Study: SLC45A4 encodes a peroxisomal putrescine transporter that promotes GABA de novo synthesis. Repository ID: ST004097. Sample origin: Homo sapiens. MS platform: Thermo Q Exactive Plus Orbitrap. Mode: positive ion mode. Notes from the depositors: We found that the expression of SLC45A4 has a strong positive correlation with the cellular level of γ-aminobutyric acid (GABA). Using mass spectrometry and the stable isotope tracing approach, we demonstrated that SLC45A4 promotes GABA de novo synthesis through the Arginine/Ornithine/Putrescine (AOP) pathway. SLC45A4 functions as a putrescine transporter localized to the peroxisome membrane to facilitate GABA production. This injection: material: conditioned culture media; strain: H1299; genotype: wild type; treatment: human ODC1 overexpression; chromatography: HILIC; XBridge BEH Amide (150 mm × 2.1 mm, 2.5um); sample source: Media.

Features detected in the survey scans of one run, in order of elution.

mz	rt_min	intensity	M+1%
261.131	17.43	4.4e4	-
158.081	17.43	4.8e4	-
191.103	17.43	4.6e4	-
448.276	17.43	4.4e4	-
244.264	17.43	4.4e4	-
134.118	17.44	5.2e4	-
226.165	17.44	4.4e4	-
437.291	17.45	1.2e5	-
404.250	17.45	8.6e4	-
75.101	17.45	5.4e4	-
142.939	17.47	5.0e4	-
117.066	17.47	4.9e4	-
211.096	17.47	6.8e4	-
154.086	17.47	4.6e4	-
481.317	17.48	7.7e4	-
144.928	17.49	9.9e4	-
227.089	17.49	5.6e4	-
225.110	17.49	4.9e4	-
267.144	17.52	5.0e4	-
186.149	17.52	4.6e4	-
206.028	17.54	7.1e4	-
119.082	17.54	7.4e4	-
328.212	17.57	4.4e4	-
186.996	17.57	6.8e4	-
503.330	17.57	5.5e4	-
437.793	17.60	5.5e4	-
127.087	17.60	1.4e5	-
222.005	17.60	7.9e4	-
257.179	17.61	1.1e5	-
120.102	17.61	4.7e4	-
283.175	17.61	1.9e5	-
247.004	17.61	8.9e4	-
446.260	17.61	5.1e4	-
200.023	17.62	6.1e4	-
415.780	17.62	5.1e4	-
429.275	17.62	5.1e4	-
222.062	17.62	5.0e4	-
451.289	17.62	4.8e4	-
262.982	17.62	4.6e4	-
211.096	17.63	6.0e4	-
376.211	17.64	4.4e4	-
131.082	17.67	5.0e4	-
280.954	17.67	6.8e4	-
116.090	17.69	9.6e4	-
473.302	17.70	4.5e4	-
241.148	17.71	4.5e4	-
252.189	17.71	5.0e4	-
211.096	17.72	6.5e4	-
187.144	17.76	4.5e4	-
355.233	17.77	8.3e4	-
438.379	17.77	5.1e4	-
286.249	17.77	4.7e4	-
158.081	17.77	4.7e4	-
179.128	17.77	5.0e4	-
562.344	17.77	4.9e4	-
351.178	17.77	4.6e4	-
214.144	17.78	9.5e4	-
350.327	17.78	5.3e4	-
370.244	17.78	7.0e4	-
388.211	17.78	5.3e4	-
301.141	17.78	5.3e4	-
373.176	17.78	5.0e4	-
503.330	17.78	4.4e4	-
265.177	17.78	4.4e4	-
163.112	17.79	9.5e4	-
211.097	17.79	7.4e4	-
264.254	17.80	9.6e4	-
212.128	17.80	5.3e4	-
250.179	17.80	5.2e4	-
109.102	17.80	5.2e4	-
448.276	17.80	4.4e4	-
365.136	17.80	1.9e5	-
227.139	17.80	1.5e5	-
304.285	17.80	1.3e5	-
282.191	17.80	8.3e4	-
272.259	17.80	6.1e4	-
399.178	17.80	5.9e4	-
240.196	17.80	5.6e4	-
216.160	17.80	4.4e4	-
240.131	17.81	8.6e4	-
256.155	17.81	8.5e4	-
302.269	17.81	7.0e4	-
278.212	17.81	6.1e4	-
255.207	17.81	5.4e4	-
306.300	17.81	4.7e4	-
211.133	17.81	4.5e4	-
139.087	17.81	4.5e4	-
193.119	17.81	4.3e4	-
406.280	17.81	1.5e5	-
344.207	17.81	4.6e4	-
460.312	17.82	1.2e5	-
328.212	17.82	5.2e4	-
123.117	17.82	5.0e4	-
134.118	17.82	4.6e4	-
267.144	17.82	4.4e4	-
237.144	17.83	9.9e4	-
228.150	17.83	7.7e4	-
284.295	17.83	5.9e4	-
376.212	17.83	4.9e4	-
247.227	17.83	8.0e4	-
276.196	17.84	6.2e4	-
147.065	17.84	4.5e4	-
163.133	17.84	2.0e5	-
311.206	17.84	1.7e5	-
395.239	17.84	4.3e4	-
227.212	17.85	7.4e4	-
246.170	17.85	4.8e4	-
109.102	17.85	4.6e4	-
141.091	17.86	4.6e4	-
201.073	17.86	5.2e4	-
216.980	17.86	4.7e4	-
191.128	17.86	4.5e4	-
392.265	17.87	7.7e4	-
327.201	17.87	5.3e4	-
229.199	17.87	4.5e4	-
107.967	17.88	5.4e4	-
214.180	17.88	5.4e4	-
206.129	17.88	4.8e4	-
191.164	17.88	4.5e4	-
337.105	17.88	1.9e5	-
230.248	17.88	1.3e5	-
413.266	17.88	9.7e4	-
238.165	17.88	6.9e4	-
449.338	17.88	5.0e4	-
228.160	17.88	4.6e4	-
186.149	17.89	4.9e4	-
429.369	17.89	4.9e4	-
139.087	17.90	4.7e4	-
180.160	17.91	5.5e4	-
211.133	17.91	4.6e4	-
416.374	17.91	8.2e4	-
150.092	17.91	5.4e4	-
217.118	17.91	4.5e4	-
196.133	17.93	5.7e4	-
222.149	17.93	5.9e4	-
230.917	17.94	4.6e4	-
210.930	17.94	4.4e4	-
198.149	17.95	1.1e5	-
414.270	17.95	6.5e4	-
384.326	17.95	6.0e4	-
261.110	17.95	2.3e5	-
233.100	17.95	6.0e4	-
384.208	17.96	2.4e5	-
182.118	17.96	1.6e5	-
274.274	17.96	1.1e5	-
151.087	17.96	6.6e4	-
477.369	17.97	8.7e4	-
464.374	17.97	4.4e4	-
488.395	17.98	2.4e5	31
170.118	17.98	2.0e5	-
441.298	17.98	2.0e5	29
180.102	17.98	1.0e5	-
162.092	17.98	5.5e4	-
210.185	17.98	5.1e4	-
141.066	17.98	4.7e4	-
139.095	17.98	4.6e4	-
493.350	17.98	5.6e4	-
108.081	17.98	4.3e4	-
110.061	17.99	7.3e4	-
156.139	18.00	1.7e5	-
233.079	18.00	9.5e4	-
195.186	18.01	5.2e4	-
194.139	18.01	4.7e4	-
244.227	18.01	6.4e4	-
304.300	18.02	5.7e4	-
123.092	18.03	5.0e4	-
284.331	18.03	5.4e4	-
111.081	18.04	4.4e4	-
182.139	18.04	4.5e4	-
552.197	18.04	4.4e4	-
154.123	18.05	7.9e4	-
202.180	18.07	2.0e5	-
448.351	18.07	6.8e4	-
469.329	18.07	6.4e4	-
425.363	18.07	4.5e4	-
244.264	18.07	1.7e5	-
447.347	18.09	2.1e5	-
174.149	18.09	6.8e4	-
240.884	18.11	5.7e4	-
203.934	18.11	5.2e4	-
219.175	18.15	5.9e4	-
112.113	18.15	4.4e4	-
269.979	18.20	4.8e4	-
200.201	18.22	7.7e4	-
233.005	18.22	4.9e4	-
214.253	18.24	4.9e4	-
368.425	18.29	9.4e4	-
490.426	18.29	4.5e4	-
610.185	18.29	7.1e4	59
200.968	18.32	9.2e4	-
682.487	18.32	6.2e4	-
722.510	18.35	9.5e4	-
681.484	18.38	2.3e5	-
721.507	18.38	1.8e5	-
214.984	18.38	1.4e5	-
663.454	18.38	1.4e5	51
158.191	18.40	7.0e4	-
684.203	18.43	1.4e5	65
299.110	18.45	1.2e5	-
390.046	18.46	5.3e4	-
624.237	18.49	4.9e4	-
759.223	18.60	1.5e5	-
628.375	18.60	7.8e4	-
760.221	18.63	1.1e5	49
758.222	18.63	2.0e5	-
700.254	18.69	8.9e4	-
699.256	18.70	1.2e5	-
470.155	18.73	5.0e4	-
216.980	18.74	5.8e4	-
698.255	18.74	1.7e5	-
257.190	18.78	5.0e4	-
195.114	18.79	1.1e5	-
228.071	18.79	7.2e4	-
357.096	18.79	5.3e4	-
833.242	18.88	8.1e4	-
294.207	18.90	1.5e5	-
832.241	18.91	1.1e5	-
243.064	18.91	8.9e4	-
386.095	18.91	6.4e4	-
216.099	18.91	5.3e4	-
834.240	18.91	7.0e4	-
182.191	18.92	1.1e5	-
207.124	18.92	4.9e4	-
181.134	18.94	5.9e4	-
179.118	18.94	6.5e4	-
115.095	18.97	6.5e4	-
308.185	18.97	4.7e4	-
287.100	18.98	2.1e5	-
161.046	18.98	6.5e4	-
284.295	18.98	7.7e4	-
326.196	18.98	5.2e4	-
396.128	18.98	4.7e4	-
302.090	18.99	5.8e4	-
772.274	18.99	8.8e4	-
279.074	19.01	1.2e5	-
144.175	19.02	8.4e4	-
241.095	19.03	8.4e4	-
238.180	19.03	8.3e4	-
237.160	19.03	8.0e4	-
160.062	19.06	2.0e5	-
773.275	19.06	6.8e4	-
250.180	19.06	4.5e4	-
103.087	19.07	1.1e5	-
191.164	19.07	4.6e4	-
325.212	19.07	4.4e4	-
210.041	19.07	1.1e5	-
180.982	19.08	6.2e4	-
774.273	19.08	5.5e4	-
266.175	19.09	4.8e4	-
267.196	19.10	4.4e4	-
266.079	19.11	5.0e4	-
344.207	19.11	5.0e4	-
204.102	19.13	4.7e4	-
199.073	19.14	1.2e5	-
402.117	19.15	1.5e5	-
256.264	19.24	1.1e5	-
200.057	19.35	5.3e4	-
368.064	19.46	5.6e4	-
253.191	19.46	4.7e4	-
138.030	19.49	1.1e5	-
232.066	19.49	5.0e4	-
173.079	19.50	1.7e5	-
186.185	19.51	6.1e4	-
308.185	19.52	4.4e4	-
217.083	19.55	5.9e4	-
269.090	19.57	4.6e4	-
386.074	19.60	6.1e4	-
178.073	19.60	4.8e4	-
158.056	19.65	5.1e4	-
198.062	19.68	5.1e4	-
113.035	19.70	4.7e4	-
550.629	19.74	1.1e5	-
210.185	19.75	4.8e4	-
179.126	19.77	4.9e4	-
551.632	19.81	4.7e4	-
178.134	19.92	2.2e5	-
179.057	19.92	4.6e4	-
103.132	19.96	9.4e4	-
289.293	20.03	4.5e4	-
116.144	20.09	2.0e5	-
129.077	20.17	5.8e4	-
143.118	20.30	1.0e5	-
183.161	20.32	4.4e4	-
180.138	20.46	5.2e4	-
158.131	20.51	4.6e4	-
102.067	20.51	2.3e5	-
158.154	20.74	2.0e5	-
252.171	21.12	8.4e4	-
93.022	21.16	4.5e4	-
119.126	21.33	5.3e4	-
116.090	21.37	9.3e4	-
255.120	21.43	2.0e5	-
236.126	21.53	1.4e5	-
153.090	21.54	2.2e5	-
457.304	21.54	4.7e4	-
180.109	21.55	1.4e5	-
254.136	21.56	1.6e5	-
227.187	21.56	1.4e5	-
155.087	21.56	7.4e4	-
297.202	21.56	5.3e4	-
253.176	21.57	1.7e5	-
721.507	21.57	6.4e4	-
421.281	21.57	4.8e4	-
